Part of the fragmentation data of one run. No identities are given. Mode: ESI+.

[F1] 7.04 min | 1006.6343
632.2502 46
628.4223 36
571.3621 41
570.3549 41
550.1848 43
544.3441 80
532.4349 41
524.3615 138
523.3596 336
522.3571 999
519.3248 74
518.4403 36
518.3168 61
497.3501 48
496.3362 138
482.3756 36
460.2428 37
398.7510 34
386.7790 43
184.0744 79
104.1069 66
102.1284 50

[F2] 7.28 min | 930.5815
487.2142 39
484.3280 38
483.3289 100
482.3236 308
482.1303 25
478.3492 21
476.2602 21
471.2449 44
464.3112 61
392.1253 22
343.3118 89
342.3081 244
341.3044 999
341.2130 21
337.2749 22
299.0996 21
298.8933 23
285.2744 25
216.0630 34
198.0498 24
142.0226 25
137.1345 29

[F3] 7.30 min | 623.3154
623.3114 999
463.2673 141
444.2508 239
443.2493 667
381.3000 146
365.2103 143
342.2979 184
341.3647 136
341.3034 325
311.2388 217
283.0199 927
266.0132 258
265.0039 229
203.0498 361
197.1215 167
189.0835 131
184.0719 363
130.0470 127
114.0547 139
111.1208 179
97.1030 131
85.0993 151

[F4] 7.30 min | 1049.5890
602.3362 92
584.3266 179
583.3217 404
570.2731 109
566.3209 182
565.3159 114
516.2748 122
502.2254 146
429.3143 126
422.2761 114
342.3828 112
342.3105 418
341.3026 999
341.2325 120
339.6774 90
336.0819 89
335.0790 156
290.7358 92
224.2053 106
169.0279 89
141.1628 104
104.1023 150

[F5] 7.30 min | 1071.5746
1004.0170 130
727.1657 111
725.5424 113
688.3317 98
625.3083 98
624.3170 464
623.5269 144
623.3168 999
583.3205 121
548.3711 98
546.3387 100
504.3125 107
493.0065 121
472.2733 94
472.2411 217
471.2476 664
465.2318 98
443.2602 163
343.3214 98
341.3023 96
261.1240 96
134.1341 136

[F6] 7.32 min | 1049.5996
1047.7432 165
598.3970 146
584.3287 109
583.3287 200
570.2856 216
561.2386 91
527.3134 284
526.5021 103
526.3806 99
526.3138 887
525.3723 400
524.3698 999
508.2986 138
457.0284 116
421.2674 157
395.1902 93
342.3456 90
342.3115 197
341.3028 502
335.0811 156
184.0746 249
104.1065 96

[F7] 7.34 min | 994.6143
603.3726 45
549.2898 198
548.3548 114
548.2966 420
547.3614 273
546.4378 74
546.3520 999
544.3391 53
513.4481 49
488.2758 78
487.2872 90
471.2481 78
463.2585 49
432.2501 41
432.1468 43
384.2032 59
338.4009 52
321.2327 41
217.8169 61
191.8494 49
184.0711 44
86.0945 44

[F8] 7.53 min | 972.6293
635.2575 98
576.2759 114
562.3160 89
547.3522 123
546.3564 394
546.2655 101
528.3831 113
526.3775 242
525.4748 88
525.3747 331
524.3725 999
524.2513 113
523.7462 96
510.3535 86
488.2610 89
487.2812 113
468.3444 94
462.2086 134
451.3347 103
319.1907 93
184.0678 114
104.1058 176

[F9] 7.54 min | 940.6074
917.3939 60
835.6815 62
668.7809 77
547.3650 120
546.3516 469
526.3788 90
525.3751 213
524.7931 68
524.4653 70
524.3723 999
492.1913 61
488.2917 86
487.2865 125
482.3168 69
436.8120 70
422.2245 58
408.3184 79
367.3073 64
300.1942 62
184.0717 128
181.9445 86
104.1050 67

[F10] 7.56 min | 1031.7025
996.6064 58
801.1754 80
667.3524 64
666.3258 65
620.2761 75
569.2824 66
548.3533 71
547.3555 259
546.4512 65
546.3496 302
542.0040 81
528.7170 59
526.3749 110
525.3785 480
524.3707 999
488.3004 86
487.2623 80
226.1177 83
184.0725 88
129.0991 64
104.1073 114
104.0903 64

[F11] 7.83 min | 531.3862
531.3873 999
491.2526 86
473.3761 91
473.0258 73
471.3499 88
470.9745 73
446.3612 85
413.1933 80
376.9552 86
375.3206 76
341.3001 83
297.2188 70
285.2849 90
279.2302 86
253.0673 85
250.9561 95
242.9686 71
199.1450 80
195.0038 155
176.9941 103
143.0114 76
89.0615 86

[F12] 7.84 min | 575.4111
575.4145 999
568.0312 93
517.2701 84
470.1509 84
417.5119 87
399.2552 124
374.0085 96
326.1717 114
313.2136 98
302.1572 89
271.2233 82
241.1562 82
229.0868 80
201.1388 122
192.8998 109
185.0736 85
184.0739 218
175.0977 93
165.1196 113
126.0546 162
114.0316 116
98.9849 140

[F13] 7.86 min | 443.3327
443.3302 999
399.2389 105
353.2191 124
322.2699 109
322.2306 118
315.9492 116
315.3008 124
313.2665 135
225.1501 105
213.1045 116
169.0275 101
155.0130 103
136.0765 172
134.1043 103
123.0412 202
121.1047 120
120.0504 112
113.0001 107
81.0717 128
79.0671 97
67.9409 118
61.0391 105

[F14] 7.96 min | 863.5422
623.3452 73
485.2967 75
484.2511 179
483.2470 378
481.2850 73
463.2692 92
463.1787 84
462.4778 72
462.2674 308
461.2634 999
461.0237 79
425.2594 172
421.2767 81
402.2596 72
343.2267 93
334.0489 85
313.3334 79
313.2717 198
272.7315 83
269.1389 79
198.1953 71
173.0966 85

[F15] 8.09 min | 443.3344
443.3308 999
377.2561 90
353.2231 80
342.9686 86
341.1487 100
311.2709 84
308.2238 111
299.2649 161
283.7190 94
211.1530 92
209.1215 107
201.0711 105
187.1535 101
183.1020 98
175.0424 94
161.9850 92
157.0144 109
155.0181 145
133.1049 88
123.1103 103
118.9315 111
116.9927 159

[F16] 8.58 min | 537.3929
537.3932 999
520.2889 87
497.2826 87
416.3055 97
411.2027 93
372.2030 98
354.4077 109
326.3014 86
294.2443 104
281.2928 87
255.2311 109
253.1299 128
184.0767 86
149.0449 82
148.0039 93
141.1699 91
140.0667 108
113.0612 86
104.1145 140
97.0658 111
87.0412 98
80.9428 84

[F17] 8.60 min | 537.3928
537.3950 999
514.3616 111
479.2711 100
395.0829 111
386.7508 111
378.0977 141
349.2289 101
337.2601 137
320.2209 130
300.3073 100
282.2825 130
269.2425 98
263.2356 105
249.1513 101
225.0455 103
184.0756 253
170.9972 98
170.1223 107
135.1098 96
133.1047 128
112.9958 94
88.0755 113

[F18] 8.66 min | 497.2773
497.2769 999
495.2390 117
478.3192 192
442.2272 213
441.8911 156
441.2096 236
411.1188 124
397.1566 126
386.2239 149
292.9505 147
249.1360 115
235.0735 140
218.0896 117
184.0747 788
184.0339 112
170.9819 117
166.0917 135
158.9683 119
140.0670 190
120.0789 112
108.0889 154
104.1050 312

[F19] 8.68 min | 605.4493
605.4518 52
603.4415 160
603.4020 106
564.2092 59
509.2984 54
483.3230 56
458.8957 56
363.1696 55
326.2121 287
325.2105 999
324.9734 55
324.8767 55
323.8242 53
323.2296 54
317.0420 50
307.1323 59
293.3044 54
291.2245 51
184.0700 112
145.0079 61
125.0656 94
68.9788 56

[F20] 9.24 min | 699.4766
699.4745 107
697.4960 114
696.9816 66
683.5128 69
622.4222 71
585.0422 78
568.3633 80
394.8508 88
346.8786 78
342.7738 79
331.2137 90
224.0066 80
190.9117 65
186.1245 72
184.1056 92
184.0725 999
162.9049 79
159.1389 88
157.1067 86
140.0671 71
117.0896 239
64.0114 89

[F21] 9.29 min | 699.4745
603.3958 85
522.3044 92
512.3846 107
499.2632 100
497.2399 100
439.7495 82
433.3079 82
403.3163 87
398.3177 89
359.3009 110
311.2250 100
302.2051 89
244.1688 123
222.1149 107
216.1737 130
215.1539 121
202.9100 85
184.0735 999
167.1152 97
157.0989 100
131.0737 100
117.0945 128

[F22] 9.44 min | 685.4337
685.4379 999
665.4869 126
649.6269 134
546.3557 156
489.7951 136
475.7750 136
422.9436 170
402.1160 126
387.2363 146
384.7720 148
381.2978 136
377.2098 126
351.2570 146
305.1534 134
293.8801 156
184.0757 683
164.9204 129
144.0687 170
135.1192 124
131.0329 153
117.0981 136
87.0414 126

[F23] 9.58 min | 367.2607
351.1343 221
331.1739 150
327.3684 190
325.3287 212
324.3242 999
264.2596 243
262.2599 217
259.1369 230
184.0745 199
155.9899 265
142.0289 239
139.1159 199
133.9733 164
131.9836 133
124.9968 208
109.0999 221
82.9440 248

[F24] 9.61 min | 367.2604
348.1641 165
339.7696 235
324.3244 999
324.1356 173
320.1716 182
309.1353 202
307.0592 165
291.2654 157
264.2690 235
211.1010 277
209.1503 128
184.1660 223
184.0733 405
165.1272 231
151.9570 186
151.0223 264
124.9989 244
121.1048 169
120.0854 272
111.1168 231
95.0805 173
71.9927 169

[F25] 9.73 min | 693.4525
693.4566 999
691.6053 140
691.4578 178
690.4539 131
663.4523 207
613.4874 121
607.4032 108
551.5153 127
509.3299 148
507.3534 135
489.3024 106
440.6967 121
413.2820 112
382.0628 138
367.3452 131
367.3078 110
309.2786 138
304.2407 119
227.1261 135
211.0923 112
184.0723 356
102.9395 144

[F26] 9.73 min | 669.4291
669.4231 999
650.1893 105
591.3739 134
554.3326 115
512.3087 121
415.2336 120
384.8109 126
371.2110 113
321.2431 174
287.1815 105
261.1759 178
229.1461 127
213.1102 104
203.1248 276
200.1212 237
175.1318 108
164.1503 131
156.0941 113
115.0741 107
103.0404 132
87.0445 137
62.9249 108

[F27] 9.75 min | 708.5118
664.4571 203
663.4511 621
657.2596 108
608.3926 412
607.3892 833
569.6244 106
552.3925 150
552.3397 151
551.3257 999
499.8062 113
496.2654 201
495.2655 371
495.2120 108
439.2021 173
367.3164 136
361.1729 130
339.0667 106
326.9369 115
311.1485 123
185.0766 121
184.0731 645
137.1348 120

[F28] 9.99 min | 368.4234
368.4199 999
332.2155 101
330.2077 125
325.3288 157
324.3305 447
306.1187 110
208.0903 135
197.1856 168
185.1975 92
184.8866 105
184.1737 129
183.1904 116
177.0121 161
166.0861 95
134.0143 86
133.0886 120
125.0942 110
110.0713 112
104.0292 84
93.0670 129
86.0942 133
83.0469 148

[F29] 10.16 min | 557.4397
557.4362 999
555.8171 152
554.8709 113
544.6265 150
514.3533 102
511.2878 129
505.9663 115
480.2818 106
474.9427 108
442.2379 106
382.4437 106
364.7628 120
343.7899 102
330.8517 118
328.8480 120
292.0190 129
284.8133 125
249.1077 145
247.2101 113
187.1236 118
140.0670 118
115.0741 180

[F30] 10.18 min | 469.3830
469.3848 999
467.2755 99
467.1831 112
426.3187 97
425.2830 97
401.0522 119
304.8060 139
300.9901 90
282.9726 93
282.3176 104
267.1138 90
254.2479 90
244.0323 126
221.1473 121
219.0740 108
191.1092 163
147.0738 99
135.1145 137
133.0865 121
123.1367 99
116.0485 123
105.1108 148

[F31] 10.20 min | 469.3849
469.3841 999
467.5332 92
467.3058 101
466.5322 79
428.1263 76
427.2589 106
422.1137 67
377.3329 76
371.1609 71
341.2993 98
293.2156 104
291.0446 72
217.0749 71
184.8787 99
179.1797 89
162.9020 103
161.1309 91
155.0080 91
154.0813 86
152.9926 96
139.9234 71
60.9521 103

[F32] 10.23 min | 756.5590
756.5612 999
753.1248 73
738.8405 69
611.5247 59
576.5671 57
547.6370 73
401.2316 60
372.1769 88
335.1394 56
324.3218 57
223.0613 63
215.1494 59
202.1606 58
200.1139 74
195.9542 58
185.0754 68
184.0733 476
176.0749 76
157.1539 57
136.1216 61
115.0763 60
87.0414 58

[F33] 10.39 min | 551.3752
549.3757 999
548.4799 557
524.1882 639
506.3741 608
487.3483 557
409.2674 608
400.3804 680
386.1892 752
368.2416 566
284.2621 618
273.1880 783
256.9656 618
244.1727 690
228.2783 680
223.8847 669
222.1421 701
216.9224 598
215.1496 659
203.1258 587
191.8963 557
179.0338 546
111.1191 546

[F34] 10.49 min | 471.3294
471.3276 999
469.3849 504
427.2138 120
425.3341 132
425.2809 115
397.2514 117
361.6939 155
357.1339 115
337.2677 120
325.8016 175
309.1700 115
302.8344 112
293.3008 126
293.0762 112
275.2086 126
244.8527 169
241.9005 137
234.2359 232
222.2246 137
190.0526 175
184.8842 126
135.0036 157

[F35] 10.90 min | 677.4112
677.4135 999
663.3436 156
640.4241 176
631.3960 143
512.2868 138
496.6561 186
495.2661 146
477.0772 158
458.9858 164
454.9489 158
429.1356 151
354.9516 138
348.2205 140
298.2688 164
294.7876 186
232.9088 143
203.0889 153
195.0705 148
179.0630 143
140.0672 151
117.0939 166
87.0452 194

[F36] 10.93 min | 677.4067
677.4113 999
673.4456 155
631.4296 131
631.3919 171
617.9358 177
559.8589 139
545.4427 161
539.3410 163
453.9096 129
409.2824 155
371.1646 137
342.8099 166
264.8475 147
261.0278 142
218.9297 163
217.0690 147
196.8705 182
177.0176 161
176.0641 158
106.9612 150
87.0431 134
71.9724 163

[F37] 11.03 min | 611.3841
611.3831 373
609.5079 100
588.8849 91
565.5605 144
565.2866 98
554.3871 326
553.3912 999
473.3413 98
471.3324 91
462.1379 124
447.0122 112
409.1744 95
313.1826 442
303.0250 96
281.2920 107
230.9921 114
226.9465 142
216.9404 123
203.1284 93
158.9633 89
107.9649 107
87.0433 102

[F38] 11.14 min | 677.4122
677.4114 999
675.0691 166
631.4159 134
623.9369 144
620.6294 152
607.3158 139
607.2521 147
508.1702 149
471.3423 154
454.2419 127
437.3742 142
394.9068 134
374.1209 139
367.3387 154
354.8024 142
318.2476 134
315.2052 134
294.8939 157
269.8637 137
266.8224 149
137.1095 194
135.0087 162

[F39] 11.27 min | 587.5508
587.5516 999
585.5538 85
585.3969 74
569.5189 78
510.1011 77
496.3224 82
450.3629 84
401.8279 77
325.8903 103
315.1959 74
284.8138 112
282.8678 85
259.0970 77
257.9048 85
252.9678 126
217.0708 106
186.1175 85
183.8545 74
175.0095 82
158.1359 91
134.0156 78
117.0924 100

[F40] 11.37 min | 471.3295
471.3293 999
455.3978 144
433.0104 105
431.3904 110
404.9630 146
402.2474 105
398.4054 126
387.2088 133
385.8098 130
355.2808 153
352.0546 103
284.8517 176
277.1512 114
268.8190 105
221.9433 137
219.1683 126
218.9211 158
185.8857 128
174.9898 117
135.0014 101
132.9857 110
107.9649 123

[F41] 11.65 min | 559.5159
559.5180 999
540.2983 141
516.3381 135
515.3224 122
513.2726 122
432.2007 141
398.1719 146
392.9414 148
375.9489 118
324.8915 124
299.1208 111
289.1492 124
282.2714 118
281.8707 139
226.9488 141
216.9235 186
205.2419 120
184.8875 133
166.0970 169
163.0724 120
158.9635 260
90.9744 114

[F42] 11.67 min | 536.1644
534.4552 94
489.8132 107
426.7856 127
415.0368 147
363.7920 179
345.9832 175
344.9724 129
341.0095 95
325.9960 108
301.0560 221
300.0595 91
299.1022 115
299.0615 999
282.2799 312
281.0482 221
239.0900 141
225.0387 134
223.1208 92
216.9241 110
199.9285 94
162.0485 157
149.0487 156

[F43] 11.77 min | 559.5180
559.5163 999
411.2763 91
410.1322 92
403.2692 99
365.2189 84
359.2639 112
342.9799 117
298.0319 84
265.1555 117
258.1651 89
255.0127 97
239.0925 102
230.9953 84
226.9496 148
210.0743 110
208.8889 82
198.8646 91
158.9609 86
146.9174 109
133.1004 107
108.0910 105
90.9740 84

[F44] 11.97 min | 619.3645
619.3624 999
617.3883 261
615.5752 92
580.2946 85
555.5065 92
551.7834 88
516.3376 97
508.9878 80
481.2614 76
383.0027 95
361.1604 83
327.2342 90
323.1977 78
228.9868 83
181.0522 90
173.1221 131
172.0410 104
158.9654 93
146.9096 93
107.9667 104
90.9775 92
70.0460 88

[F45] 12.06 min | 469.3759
467.3476 935
467.3148 987
467.2090 666
457.7711 666
400.0249 589
393.1961 525
389.2682 666
302.0111 525
301.0067 717
289.1177 679
287.1741 730
275.1385 730
271.9464 538
263.0869 679
243.2840 538
231.2635 641
208.8853 999
184.8862 538
165.0068 679
155.0103 679
111.1186 692
104.9701 833

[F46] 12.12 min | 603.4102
603.4059 999
601.5253 190
547.3495 156
466.9459 187
409.1711 190
391.2570 175
377.2603 159
371.1581 225
365.0332 175
360.3125 175
359.2869 181
356.2339 175
345.0450 190
325.2896 175
285.0537 169
243.8962 172
220.9380 190
217.0345 187
216.9226 156
203.0324 228
134.9993 215
107.9651 169

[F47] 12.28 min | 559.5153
559.5151 999
557.2331 140
556.2575 110
542.0500 122
537.5378 112
534.6198 186
431.3077 120
398.4211 174
350.9960 114
338.7991 138
316.9641 130
284.8126 132
283.1733 136
281.0698 106
254.8917 114
252.9784 108
235.2136 134
226.9479 210
225.1083 140
162.9933 134
158.9657 114
123.0397 126

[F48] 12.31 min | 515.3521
515.3508 999
513.3950 110
477.3276 114
472.2944 112
469.3580 116
466.3817 106
397.8019 120
395.1776 108
373.2315 112
336.8004 110
320.9790 120
291.1902 104
284.2633 112
268.8218 110
256.2621 137
253.0952 110
226.9570 112
200.9044 145
176.0629 222
137.0041 106
134.9999 135
107.9709 122

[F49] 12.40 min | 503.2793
503.2815 999
501.3743 173
458.2853 139
457.8263 135
457.2805 196
431.7609 153
346.7957 132
317.8983 160
310.1277 125
253.1107 137
246.1167 130
240.9733 125
226.9488 144
210.0446 148
206.8961 228
176.0571 128
168.0748 125
163.0007 146
154.0465 139
100.0753 146
90.9752 132
80.9463 121

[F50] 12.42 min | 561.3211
561.3230 999
559.6929 80
559.5161 398
559.3749 630
558.4004 94
515.3130 83
513.4187 78
475.3267 74
471.2616 81
418.7743 111
371.1522 80
320.9784 78
282.2760 78
275.1945 80
241.0379 98
219.0527 74
164.0046 80
158.9644 117
93.0673 78
90.9782 81
87.0448 74
82.0517 89

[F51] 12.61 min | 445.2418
445.2402 999
443.3850 137
443.3364 282
443.3047 134
443.2511 137
401.3478 140
399.2391 225
397.7598 185
375.2249 182
357.2063 148
343.2123 122
341.1889 230
281.0939 148
255.1591 128
247.0106 205
203.1316 120
176.0642 117
174.9376 157
162.0486 128
151.1079 151
151.0373 134
107.9672 176

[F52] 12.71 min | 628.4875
626.4330 106
562.5095 344
561.5038 406
560.5010 999
369.7815 81
359.2108 89
358.8192 77
325.9382 86
294.2380 90
272.9709 90
264.2593 87
258.1617 148
226.9540 201
190.9032 86
184.8086 96
176.9729 89
176.0802 100
170.9611 81
163.1535 80
162.0458 84
159.9649 91
157.1240 97

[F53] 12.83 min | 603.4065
603.4048 999
601.5350 399
601.4676 188
593.5095 198
545.1004 174
475.3783 201
380.7161 174
377.2140 178
351.9506 181
342.0418 194
299.9706 171
298.9626 164
252.9883 198
246.9291 228
238.9296 171
233.0938 205
226.9497 268
216.9201 198
198.8618 174
176.0681 271
162.9988 188
162.0510 181

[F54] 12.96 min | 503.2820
503.2838 999
501.4263 168
501.3557 142
501.3264 165
501.0507 133
460.4299 158
459.2619 145
457.3511 168
457.2810 249
437.1899 162
400.1848 129
399.2310 165
371.1917 158
370.8280 142
341.1926 210
303.6930 165
274.9185 178
270.2581 162
230.9890 149
227.1320 136
168.0712 197
107.9628 171

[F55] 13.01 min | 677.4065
677.4111 999
652.4622 135
650.4175 120
632.4160 81
631.4056 90
616.5637 98
540.3624 107
539.3907 196
538.3912 241
537.3993 374
535.5168 139
519.3970 122
510.4387 92
503.0553 85
447.2854 100
417.2275 90
343.2190 92
313.2662 81
279.1869 102
245.0769 156
203.1227 115
131.0739 124

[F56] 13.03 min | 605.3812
603.4084 400
603.3376 155
602.4737 101
602.1859 101
573.8969 115
559.5208 94
559.3186 99
541.3237 112
539.4384 123
539.3955 204
538.3948 83
537.3893 999
537.0356 83
535.9767 92
528.8535 94
493.0690 128
369.2029 155
329.2229 97
165.0888 108
143.1111 92
94.0617 132
55.0350 121

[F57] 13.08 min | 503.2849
503.2870 999
501.3687 108
501.3586 147
501.2973 104
458.2885 116
457.2766 102
437.2455 93
402.9747 68
399.2307 141
374.3248 100
357.1842 79
341.1902 104
339.1371 131
320.8524 83
287.0478 83
279.0815 114
252.8688 102
237.1421 75
227.1299 158
217.0553 75
208.9440 93
162.9941 73

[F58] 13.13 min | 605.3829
603.8708 132
603.4063 747
603.2557 192
557.4076 135
557.3607 122
539.3959 180
539.2775 144
538.3995 418
537.3950 999
520.2676 122
489.3601 110
484.2461 127
439.1087 110
426.9434 163
426.8079 137
426.0362 110
401.2598 142
353.7952 115
333.8635 108
232.9967 137
162.9912 122
139.0151 135

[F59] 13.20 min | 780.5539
780.5453 533
723.4787 248
722.4715 418
721.4904 668
637.5450 177
614.4981 138
598.4883 321
597.4833 370
576.5024 165
575.5095 152
537.1011 154
447.9043 145
420.8949 135
404.9809 158
379.9138 135
294.9464 179
226.9541 338
184.0755 535
146.9823 999
135.0039 202
87.9620 135
86.0982 200

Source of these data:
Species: Mus musculus
Acquired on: maXis
Run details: extract: ethanol-water (9:1); genotype: germ free; sex: female; method: extraction ethanol-water (9:1); C18 positive ESI; health: healthy
Title: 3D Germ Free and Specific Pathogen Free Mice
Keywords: mouse
